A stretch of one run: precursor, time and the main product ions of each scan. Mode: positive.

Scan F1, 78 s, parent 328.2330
strong (>30%): 89.060 133.086
medium (5-30%): 103.039 61.011

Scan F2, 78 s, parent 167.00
strong (>30%): 157.011 134.920 142.967
medium (5-30%): 61.011 79.022 139.000 141.016 152.930 88.953 143.967 116.909 90.948 78.014 72.938 65.074
weak (<5%): 149.023 123.044 120.081 107.086 71.930 79.055 121.101

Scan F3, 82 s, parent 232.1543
strong (>30%): 114.092
medium (5-30%): 214.143 132.102 55.055
weak (<5%): 96.081 101.060 115.095 69.070 115.075

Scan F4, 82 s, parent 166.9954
strong (>30%): 157.011 134.920 142.967
medium (5-30%): 61.011 79.022 166.995 139.000 141.016 152.930 143.967 116.910 88.953 149.023 90.948 72.938
weak (<5%): 71.930 123.006 107.086 120.081 78.014 149.096 121.101 102.948

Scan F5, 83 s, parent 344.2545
strong (>30%): 114.092 227.175
medium (5-30%): 131.118 326.244 228.159 244.202 327.226 89.060 96.081
weak (<5%): 330.036 115.095

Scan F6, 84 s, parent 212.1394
strong (>30%): 166.134
medium (5-30%): 194.129 84.081 212.139 88.076 126.103 167.137
weak (<5%): 188.925

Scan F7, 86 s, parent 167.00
strong (>30%): 157.011 134.920 142.967
medium (5-30%): 61.011 79.022 141.016 139.000 152.931 143.967 116.909 149.023 88.953 90.948 72.938 120.081
weak (<5%): 78.014 107.086 71.930 115.964 102.948 84.960 121.101 150.951

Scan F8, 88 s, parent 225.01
strong (>30%): 165.007 62.019 137.012
medium (5-30%): 71.930 146.996 183.017 155.022 55.935 166.008 72.938 118.925 64.015 105.917 90.948 134.956 61.011 165.054 155.975 119.001
weak (<5%): 93.070 150.951 121.065

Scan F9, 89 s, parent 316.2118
strong (>30%): 102.092 123.117
medium (5-30%): 81.070 316.212
weak (<5%): 115.039

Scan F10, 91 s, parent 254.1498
strong (>30%): 254.150 194.129
medium (5-30%): 84.081 195.132
weak (<5%): 166.134

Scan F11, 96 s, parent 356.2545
strong (>30%): 114.092
medium (5-30%): 208.133 85.065 227.175 131.118 113.060 96.081 190.122
weak (<5%): 244.202 226.192 115.095

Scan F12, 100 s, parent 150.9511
strong (>30%): 61.011 120.941 150.951
medium (5-30%): 135.928 72.938 138.951 105.963 64.040 109.015 90.948 128.019 107.960 67.935 102.930 140.951
weak (<5%): 126.972 68.943 105.917 117.917 123.080 70.958 109.065 132.102 118.925 95.086 105.070

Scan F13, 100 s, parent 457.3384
strong (>30%): 114.091 227.175
medium (5-30%): 228.159 244.201 131.118 340.259 96.081 439.329 327.228 357.285 209.165 440.315 226.191

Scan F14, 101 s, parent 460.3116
strong (>30%): 89.060 133.086
weak (<5%): 321.109 114.091

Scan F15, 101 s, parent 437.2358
strong (>30%): 437.235
weak (<5%): 149.024 106.933 163.941

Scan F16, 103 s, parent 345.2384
strong (>30%): 114.092 228.159
medium (5-30%): 327.227 132.102 245.186 96.081 227.175
weak (<5%): 55.055 69.070 195.149

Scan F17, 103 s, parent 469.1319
strong (>30%): 317.085 469.132
medium (5-30%): 175.037 55.055 237.121 145.868 219.237
weak (<5%): 76.027

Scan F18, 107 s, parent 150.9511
strong (>30%): 61.011 120.941 150.951
medium (5-30%): 135.928 72.938 63.958 105.963 138.951 107.960 128.019 102.930 67.935 90.948 109.015 105.917 68.943 140.951 100.025 126.972 117.917
weak (<5%): 123.081 100.010 109.065 81.070 107.086 95.049 122.019 93.070

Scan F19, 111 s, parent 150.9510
strong (>30%): 61.011 120.941 150.951
medium (5-30%): 72.938 135.928 138.951 105.963 107.960 102.930 67.935 105.917 128.019 90.948 109.015 126.972 140.951 68.943
weak (<5%): 117.917 105.070 81.070 100.024 71.930 122.019 62.019 55.935

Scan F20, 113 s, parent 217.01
strong (>30%): 157.011
medium (5-30%): 115.095 114.092 61.011 139.000
weak (<5%): 174.985

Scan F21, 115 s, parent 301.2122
strong (>30%): 114.092 62.019
medium (5-30%): 161.943 228.159
weak (<5%): 61.011 90.948 115.095 223.944 227.175

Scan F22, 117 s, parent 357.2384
strong (>30%): 114.091
medium (5-30%): 85.065 228.159 208.133 113.060 96.081 132.102 190.122 245.186 227.175
weak (<5%): 207.148

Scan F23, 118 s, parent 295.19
strong (>30%): 295.188 234.988
medium (5-30%): 216.977 61.011
weak (<5%): 225.886 79.022 213.886

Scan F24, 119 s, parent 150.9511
strong (>30%): 61.011 120.941 150.951
medium (5-30%): 135.928 105.963 72.938 138.951 107.960 128.020 67.935 102.930 90.948 140.951 126.972 109.015 105.917 68.943 100.025
weak (<5%): 70.958 100.010 132.102 122.019 123.081 71.930 62.019 110.009 117.917

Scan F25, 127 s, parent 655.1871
strong (>30%): 347.076
medium (5-30%): 85.029 71.050 348.079
weak (<5%): 287.055

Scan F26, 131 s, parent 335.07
strong (>30%): 319.040 320.042
medium (5-30%): 335.066 318.037
weak (<5%): 291.045 302.037

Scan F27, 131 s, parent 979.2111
strong (>30%): 355.042
medium (5-30%): 169.047 501.099 688.008 687.092 672.986 354.034 356.045 85.029 672.053

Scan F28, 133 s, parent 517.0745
strong (>30%): 63.906 407.030
medium (5-30%): 392.004 389.016 384.333 130.842 370.222
weak (<5%): 391.902 192.030

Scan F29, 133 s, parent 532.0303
strong (>30%): 404.990 64.032 421.994 417.961 422.999
medium (5-30%): 418.968 388.959 445.993 64.028 405.994 389.968
weak (<5%): 407.976 403.986 386.980 472.012 385.816 291.811 513.954 387.987 109.875

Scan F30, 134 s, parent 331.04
strong (>30%): 300.026 275.055
medium (5-30%): 303.050 288.026 301.033 260.031 316.022 257.044 299.019 271.024 232.038 285.040
weak (<5%): 229.049 243.029 247.060 153.018

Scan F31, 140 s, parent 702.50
strong (>30%): 702.496
weak (<5%): 455.932 637.007 405.951 700.149 638.645 500.902

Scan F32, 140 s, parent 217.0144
strong (>30%): 157.011 114.091
medium (5-30%): 61.011 139.000
weak (<5%): 217.014 115.095 64.947

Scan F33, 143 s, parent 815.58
strong (>30%): 815.580
medium (5-30%): 64.188

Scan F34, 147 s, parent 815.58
strong (>30%): 815.580
weak (<5%): 542.617 623.740 361.360 415.259 449.281 240.127

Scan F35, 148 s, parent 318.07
strong (>30%): 318.069 302.042
medium (5-30%): 303.045 285.039 274.047 153.018 257.044 286.043
weak (<5%): 139.039 229.049 165.018 151.039 275.051 261.076

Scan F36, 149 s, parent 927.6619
strong (>30%): 927.661

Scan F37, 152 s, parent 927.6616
strong (>30%): 927.661
weak (<5%): 64.437 484.957

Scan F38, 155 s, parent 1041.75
strong (>30%): 1041.748 1040.746

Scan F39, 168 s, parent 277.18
strong (>30%): 114.091 277.177
medium (5-30%): 161.096 216.977
weak (<5%): 61.011 127.112 135.080 69.070

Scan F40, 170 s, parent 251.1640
strong (>30%): 173.132 191.143
medium (5-30%): 105.070 193.122 147.117 149.096 187.148 133.101 109.101 233.154 107.086 174.136 131.086 95.086 145.101 251.163 81.070 119.086 93.070 139.075 151.075 69.070 175.111
weak (<5%): 123.117 121.101 159.118 215.142 135.117 163.149 83.086 97.065 125.060 177.091 135.080 109.065

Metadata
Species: Euphorbiaceae
Acquired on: Q-Exactive Plus
Preparation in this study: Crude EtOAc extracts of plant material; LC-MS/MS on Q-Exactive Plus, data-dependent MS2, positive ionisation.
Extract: ethyl acetate
Material: plant crude extract
Method: Q-Exactive Plus, ddMS2, positive mode
Setting: New Caledonia
Project: New Caledonian Euphorbiaceae part2
